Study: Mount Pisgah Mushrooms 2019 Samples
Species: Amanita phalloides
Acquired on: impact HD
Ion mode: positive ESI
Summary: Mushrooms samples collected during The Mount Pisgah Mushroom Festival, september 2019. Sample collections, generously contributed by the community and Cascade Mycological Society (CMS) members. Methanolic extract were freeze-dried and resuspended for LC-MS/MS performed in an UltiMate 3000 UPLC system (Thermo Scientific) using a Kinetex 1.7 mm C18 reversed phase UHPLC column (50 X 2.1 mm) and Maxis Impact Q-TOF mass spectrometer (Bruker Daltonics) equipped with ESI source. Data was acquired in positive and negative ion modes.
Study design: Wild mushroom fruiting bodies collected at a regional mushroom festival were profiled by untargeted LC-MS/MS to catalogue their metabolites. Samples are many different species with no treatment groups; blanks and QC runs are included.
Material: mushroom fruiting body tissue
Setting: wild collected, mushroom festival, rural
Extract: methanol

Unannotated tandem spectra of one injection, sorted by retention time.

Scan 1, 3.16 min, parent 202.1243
69.036 [56]
72.047 [253]
86.065 [999]
91.024 [46]
103.026 [146]
118.040 [82]
120.054 [235]
128.023 [60]
132.076 [222]
145.037 [65]
155.041 [63]
156.057 [109]
158.062 [145]
171.069 [68]

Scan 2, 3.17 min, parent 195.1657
86.066 [44]
91.024 [56]
105.043 [55]
109.048 [963]
115.026 [61]
117.032 [53]
139.098 [55]
141.047 [58]
152.108 [968]
153.112 [177]
160.053 [50]
165.117 [54]
193.153 [59]
195.165 [999]

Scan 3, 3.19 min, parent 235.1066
91.024 [403]
104.022 [74]
117.042 [56]
118.037 [354]
120.055 [74]
130.038 [55]
139.097 [65]
157.053 [638]
158.059 [60]
186.092 [51]
188.087 [80]
216.094 [54]
233.124 [56]
235.107 [999]

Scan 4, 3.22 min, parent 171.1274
72.011 [999]
83.054 [59]
89.040 [197]
91.024 [95]
103.025 [41]
115.027 [60]
117.042 [80]
128.037 [38]
129.031 [51]
143.048 [49]
144.055 [76]
155.036 [40]
171.129 [201]

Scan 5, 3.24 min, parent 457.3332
72.047 [144]
86.065 [997]
120.054 [130]
132.077 [103]
183.129 [129]
185.145 [999]
186.148 [124]
199.161 [561]
213.142 [480]
214.144 [95]
227.158 [280]
231.154 [147]
245.171 [312]
258.107 [96]

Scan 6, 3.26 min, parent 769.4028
211.125 [119]
251.026 [110]
309.096 [131]
545.259 [115]
622.346 [999]
623.349 [401]
624.345 [143]
638.340 [531]
639.344 [225]
666.336 [450]
667.339 [174]
710.327 [158]
711.330 [96]
769.401 [462]

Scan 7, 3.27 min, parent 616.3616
86.065 [46]
127.006 [137]
185.078 [415]
186.084 [168]
219.062 [68]
230.079 [53]
495.286 [88]
511.279 [34]
554.361 [40]
572.372 [999]
573.375 [336]
574.373 [100]
614.388 [38]
616.361 [54]

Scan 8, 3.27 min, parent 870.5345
129.077 [230]
216.116 [296]
311.161 [117]
329.172 [282]
414.264 [102]
424.249 [396]
425.255 [116]
429.265 [329]
442.261 [810]
443.264 [189]
542.349 [96]
739.441 [144]
855.385 [110]
870.535 [999]

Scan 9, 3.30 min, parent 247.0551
82.033 [136]
107.020 [107]
128.023 [617]
129.007 [97]
145.040 [97]
156.021 [248]
160.053 [122]
184.019 [496]
188.086 [304]
202.031 [255]
212.016 [555]
228.084 [115]
230.028 [999]
231.032 [151]

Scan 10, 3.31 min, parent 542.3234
125.998 [32]
127.006 [297]
145.019 [63]
184.070 [27]
185.078 [939]
186.084 [223]
187.076 [40]
230.079 [36]
321.152 [41]
403.234 [31]
421.246 [97]
498.333 [999]
499.336 [299]
500.334 [84]

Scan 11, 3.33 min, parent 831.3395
559.196 [273]
560.197 [97]
587.192 [221]
588.195 [87]
658.265 [166]
686.261 [92]
698.264 [98]
752.311 [164]
769.340 [290]
770.337 [92]
797.333 [999]
798.336 [454]
799.339 [117]
813.328 [160]

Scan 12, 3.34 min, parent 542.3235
127.006 [291]
145.019 [68]
185.078 [712]
186.084 [270]
187.079 [30]
230.079 [48]
403.235 [38]
421.246 [118]
422.249 [34]
437.241 [29]
480.321 [36]
498.332 [999]
499.336 [303]
500.334 [84]

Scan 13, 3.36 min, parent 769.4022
251.027 [143]
310.104 [82]
339.012 [88]
622.346 [999]
623.348 [365]
624.346 [149]
636.328 [88]
638.341 [437]
639.344 [180]
666.337 [461]
667.339 [168]
710.327 [194]
711.331 [102]
769.403 [446]

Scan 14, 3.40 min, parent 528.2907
86.065 [246]
120.054 [142]
155.084 [128]
159.069 [197]
227.112 [113]
229.127 [999]
230.130 [156]
269.162 [216]
277.202 [273]
309.098 [221]
351.244 [447]
352.143 [248]
369.255 [149]
416.244 [126]

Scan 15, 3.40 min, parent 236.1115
72.047 [267]
91.023 [999]
92.027 [99]
105.042 [43]
107.031 [41]
111.015 [35]
117.030 [110]
118.037 [33]
118.060 [60]
132.055 [115]
155.048 [48]
173.059 [34]
177.117 [77]
219.130 [55]

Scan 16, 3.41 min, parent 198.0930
82.981 [278]
91.024 [200]
96.015 [197]
96.999 [507]
100.009 [219]
124.012 [219]
124.997 [466]
135.055 [242]
138.067 [191]
139.014 [255]
141.018 [214]
142.026 [999]
153.067 [355]
198.094 [190]

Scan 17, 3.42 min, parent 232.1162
86.065 [484]
91.024 [999]
99.992 [94]
105.004 [102]
105.041 [62]
111.016 [152]
120.053 [65]
127.007 [416]
143.058 [90]
155.046 [150]
157.052 [56]
171.054 [57]
173.060 [101]
212.051 [62]

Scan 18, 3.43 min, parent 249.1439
86.066 [885]
91.024 [999]
92.026 [85]
104.020 [308]
105.006 [93]
120.054 [107]
127.013 [70]
130.039 [178]
169.045 [143]
171.070 [129]
202.103 [182]
204.122 [70]
206.077 [206]
234.075 [464]

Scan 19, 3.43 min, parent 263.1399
91.024 [231]
107.021 [999]
115.011 [103]
120.017 [155]
135.019 [856]
135.043 [133]
161.049 [103]
172.079 [109]
185.087 [432]
204.106 [179]
218.100 [202]
219.168 [118]
247.164 [819]
263.140 [756]

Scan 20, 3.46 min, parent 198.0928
82.982 [232]
96.014 [241]
96.998 [465]
100.010 [219]
111.052 [194]
124.013 [279]
124.997 [554]
135.055 [237]
138.067 [220]
139.014 [283]
141.018 [184]
142.025 [999]
153.068 [386]
198.093 [330]

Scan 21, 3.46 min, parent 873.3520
568.245 [116]
601.209 [183]
629.203 [180]
700.280 [136]
794.326 [133]
811.350 [239]
812.347 [105]
827.341 [110]
839.345 [999]
840.348 [380]
841.350 [139]
855.342 [228]
856.352 [162]
857.349 [105]

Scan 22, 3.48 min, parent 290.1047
84.997 [520]
129.044 [106]
144.035 [47]
144.078 [49]
157.042 [649]
158.046 [96]
166.044 [78]
184.056 [78]
212.053 [970]
213.056 [111]
230.064 [249]
246.076 [53]
288.204 [74]
290.105 [999]

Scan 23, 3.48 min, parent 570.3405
86.065 [72]
104.078 [120]
184.053 [999]
185.057 [52]
227.158 [39]
229.136 [35]
355.155 [33]
467.293 [92]
483.289 [383]
484.293 [104]
511.285 [146]
512.290 [48]
552.327 [59]
568.324 [43]

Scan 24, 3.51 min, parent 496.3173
86.065 [77]
120.054 [132]
136.038 [52]
168.037 [271]
169.045 [627]
170.049 [95]
175.099 [44]
182.054 [47]
183.062 [360]
184.068 [177]
185.076 [52]
463.281 [57]
481.295 [135]
496.318 [999]

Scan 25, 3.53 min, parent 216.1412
85.032 [73]
86.065 [999]
87.069 [83]
91.024 [150]
103.025 [68]
111.017 [76]
119.059 [57]
123.055 [59]
126.010 [57]
128.035 [84]
131.036 [46]
132.076 [341]
155.047 [134]
158.071 [50]

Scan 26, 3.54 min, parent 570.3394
86.065 [60]
104.078 [240]
124.973 [33]
184.053 [999]
185.056 [62]
199.162 [36]
213.142 [32]
227.159 [49]
412.203 [69]
452.235 [35]
483.291 [37]
552.328 [85]
568.325 [41]
570.339 [222]

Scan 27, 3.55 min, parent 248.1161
80.017 [193]
88.008 [130]
104.024 [999]
107.031 [491]
116.043 [166]
120.054 [138]
122.045 [133]
140.082 [152]
147.023 [996]
161.085 [135]
164.052 [391]
169.045 [131]
200.109 [400]
204.133 [149]

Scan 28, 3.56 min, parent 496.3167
86.065 [60]
110.043 [54]
120.054 [46]
137.999 [43]
167.029 [61]
168.037 [254]
169.045 [650]
170.050 [75]
183.062 [289]
184.069 [315]
463.281 [66]
481.293 [164]
482.297 [50]
496.317 [999]

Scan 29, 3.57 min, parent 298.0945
91.024 [188]
105.005 [201]
107.020 [880]
118.038 [271]
121.002 [476]
135.018 [999]
152.048 [186]
156.057 [215]
159.069 [562]
180.081 [731]
184.055 [629]
216.086 [236]
252.086 [336]
254.138 [393]

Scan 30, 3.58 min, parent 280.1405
86.065 [389]
87.069 [25]
91.023 [29]
107.021 [999]
108.024 [64]
120.054 [127]
146.094 [144]

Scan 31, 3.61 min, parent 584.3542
86.065 [36]
104.078 [219]
124.973 [23]
184.053 [999]
185.056 [65]
258.096 [21]
412.202 [88]
466.251 [54]
516.306 [37]
534.316 [87]
535.320 [27]
552.328 [27]
566.344 [43]
584.354 [130]

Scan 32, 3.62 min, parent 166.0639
77.005 [65]
79.022 [57]
91.024 [74]
93.039 [104]
95.018 [52]
103.025 [808]
104.029 [81]
105.016 [48]
105.040 [54]
107.019 [46]
118.038 [31]
120.053 [999]
121.057 [93]
152.038 [35]

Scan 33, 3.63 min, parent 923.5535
183.129 [7]
184.054 [6]
211.128 [11]
268.126 [6]
316.155 [13]
324.218 [7]
526.304 [11]
591.362 [13]
639.389 [6]
895.556 [19]
896.562 [11]
906.525 [16]
907.532 [9]
923.552 [999]

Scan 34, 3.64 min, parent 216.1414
72.047 [436]
85.034 [39]
86.065 [999]
115.026 [72]
120.054 [45]
132.076 [210]
146.093 [227]
155.043 [33]
156.115 [65]
170.037 [126]
170.075 [395]
171.079 [59]
196.092 [45]
198.073 [213]

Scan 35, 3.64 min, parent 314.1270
86.065 [60]
107.020 [421]
108.024 [26]
120.054 [999]
121.038 [46]
121.057 [83]
163.053 [25]
180.081 [116]
201.119 [29]

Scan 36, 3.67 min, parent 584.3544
86.065 [49]
104.078 [280]
184.053 [999]
185.056 [59]
258.095 [37]
337.199 [166]
412.203 [118]
466.252 [35]
497.304 [39]
516.305 [43]
534.317 [87]
552.327 [44]
566.343 [60]
584.355 [163]

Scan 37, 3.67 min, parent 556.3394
86.065 [70]
120.054 [60]
127.006 [369]
184.053 [261]
185.078 [734]
186.085 [320]
187.080 [41]
417.250 [46]
435.262 [169]
436.264 [43]
510.337 [43]
512.349 [999]
513.351 [304]
514.349 [86]

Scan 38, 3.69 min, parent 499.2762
86.065 [508]
87.068 [33]
91.024 [227]
132.076 [999]
133.079 [72]
146.093 [43]
188.090 [109]
204.119 [698]
205.123 [96]
216.087 [34]
232.117 [98]
248.116 [61]
250.128 [661]
251.132 [112]

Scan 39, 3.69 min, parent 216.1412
69.035 [40]
72.047 [81]
86.065 [999]
87.068 [67]
91.024 [35]
117.041 [31]
129.044 [49]
132.076 [35]
133.063 [60]
144.057 [86]
146.093 [144]
155.040 [58]
156.116 [33]
158.074 [38]

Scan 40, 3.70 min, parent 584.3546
86.065 [81]
104.078 [275]
184.053 [999]
185.056 [57]
199.161 [73]
227.158 [122]
337.199 [272]
412.202 [173]
497.305 [137]
498.307 [49]
516.305 [46]
534.318 [81]
566.345 [48]
584.357 [153]

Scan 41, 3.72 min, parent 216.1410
72.047 [136]
86.065 [999]
87.068 [72]
129.043 [151]
132.077 [79]
144.059 [76]
146.093 [160]
155.057 [74]
156.059 [73]
157.068 [108]
158.076 [72]
170.073 [86]
172.091 [94]
189.082 [74]

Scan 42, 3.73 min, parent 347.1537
86.065 [760]
91.024 [154]
116.043 [421]
120.054 [167]
142.044 [633]
170.041 [103]
172.057 [999]
188.052 [199]
188.090 [93]
204.119 [175]
254.139 [175]
255.138 [364]
299.162 [127]
301.145 [637]

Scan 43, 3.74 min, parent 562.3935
236.133 [999]
237.136 [121]
390.242 [340]
391.244 [77]
430.274 [126]
444.290 [232]
494.344 [327]
495.347 [110]
512.355 [676]
513.359 [224]
526.372 [149]
530.367 [76]
544.382 [73]
562.393 [126]

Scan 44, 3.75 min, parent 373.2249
86.065 [281]
99.014 [37]
101.030 [131]
127.012 [293]
129.029 [999]
130.033 [60]
132.075 [49]
182.097 [123]
212.112 [36]
214.125 [164]
215.128 [34]
310.131 [39]
356.139 [93]
357.151 [37]

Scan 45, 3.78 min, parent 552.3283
86.065 [33]
104.078 [206]
124.973 [37]
184.053 [999]
185.056 [66]
258.095 [25]
304.086 [20]
516.306 [60]
534.316 [157]
535.320 [44]
552.328 [89]

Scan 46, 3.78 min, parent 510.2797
86.065 [166]
120.054 [170]
168.037 [266]
169.045 [515]
180.118 [229]
183.061 [373]
184.053 [999]
198.129 [137]
229.126 [308]
236.133 [176]
277.202 [141]
334.131 [107]
351.244 [240]
352.143 [263]

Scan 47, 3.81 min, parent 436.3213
86.065 [703]
173.038 [548]
208.187 [888]
226.200 [999]
244.211 [414]
254.197 [421]
268.212 [698]
282.230 [860]
328.236 [840]
337.201 [398]
346.249 [404]
370.249 [683]
416.256 [710]
434.258 [700]

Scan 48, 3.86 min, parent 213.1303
86.064 [64]
95.056 [110]
105.006 [45]
127.027 [76]
128.025 [52]
145.042 [72]
146.036 [47]
153.035 [67]
154.042 [999]
155.039 [523]
167.049 [45]
169.068 [147]
172.054 [845]
173.056 [153]

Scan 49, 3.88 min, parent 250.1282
72.048 [358]
91.024 [999]
92.027 [67]
105.005 [218]
119.057 [31]
120.054 [218]
121.038 [54]
132.077 [69]
149.037 [37]
167.098 [36]
190.101 [44]
231.096 [81]
247.115 [64]
248.119 [273]

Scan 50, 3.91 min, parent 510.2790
86.064 [131]
104.078 [217]
165.105 [103]
168.036 [173]
169.045 [438]
183.062 [219]
184.053 [999]
185.056 [76]
198.129 [80]
229.126 [213]
236.132 [86]
351.244 [134]
490.287 [84]
492.305 [115]

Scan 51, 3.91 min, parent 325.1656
70.031 [146]
86.065 [455]
91.024 [50]
112.012 [215]
124.012 [522]
130.060 [999]
166.064 [904]
167.068 [65]
170.134 [119]
180.081 [164]
185.080 [45]
279.171 [51]
307.167 [170]
323.235 [56]

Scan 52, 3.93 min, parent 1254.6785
325.176 [40]
427.228 [39]
444.255 [31]
472.251 [124]
473.254 [32]
574.302 [54]
591.328 [288]
592.331 [104]
601.313 [40]
619.325 [999]
620.327 [831]
621.329 [199]
641.306 [264]
642.309 [64]

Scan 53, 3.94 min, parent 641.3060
329.129 [180]
330.132 [17]
613.312 [36]
614.315 [15]
638.297 [72]
638.798 [57]
639.301 [27]
639.802 [10]
641.306 [999]

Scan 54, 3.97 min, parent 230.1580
69.037 [33]
85.033 [32]
86.065 [999]
87.068 [47]
115.026 [39]
129.044 [35]
144.056 [59]
146.094 [289]
167.051 [57]
172.090 [61]
182.076 [49]
200.050 [38]
210.073 [44]
228.085 [398]

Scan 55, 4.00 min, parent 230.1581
86.065 [999]
87.068 [41]
115.025 [53]
128.037 [38]
129.043 [55]
130.041 [43]
144.056 [60]
146.093 [270]
167.051 [80]
168.059 [65]
172.091 [56]
182.075 [50]
200.052 [43]
228.085 [259]

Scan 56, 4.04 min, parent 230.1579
86.065 [999]
91.024 [50]
103.025 [64]
120.054 [328]
130.037 [50]
146.093 [364]
158.038 [52]
158.059 [58]
159.066 [48]
172.052 [83]
185.051 [105]
186.058 [76]
187.066 [50]
227.103 [153]

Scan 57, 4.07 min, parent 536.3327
86.065 [50]
104.078 [211]
124.974 [48]
184.053 [999]
185.056 [60]
258.095 [23]
335.248 [32]
518.321 [139]
519.324 [42]
536.331 [40]

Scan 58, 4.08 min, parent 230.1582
86.065 [999]
87.069 [75]
91.025 [38]
120.056 [43]
128.037 [61]
141.046 [224]
142.048 [44]
146.094 [353]
153.035 [100]
167.051 [169]
168.059 [470]
169.063 [108]
186.071 [149]
187.073 [46]

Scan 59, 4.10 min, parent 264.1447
86.065 [668]
87.069 [34]
91.024 [999]
92.027 [65]
120.054 [89]
146.093 [267]
204.119 [43]

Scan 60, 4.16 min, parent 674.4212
125.998 [28]
127.006 [34]
185.078 [999]
186.083 [206]
187.078 [40]
229.072 [111]
230.079 [255]
231.080 [28]
367.236 [34]
612.419 [44]
630.430 [253]
631.433 [114]
632.434 [32]
674.421 [209]
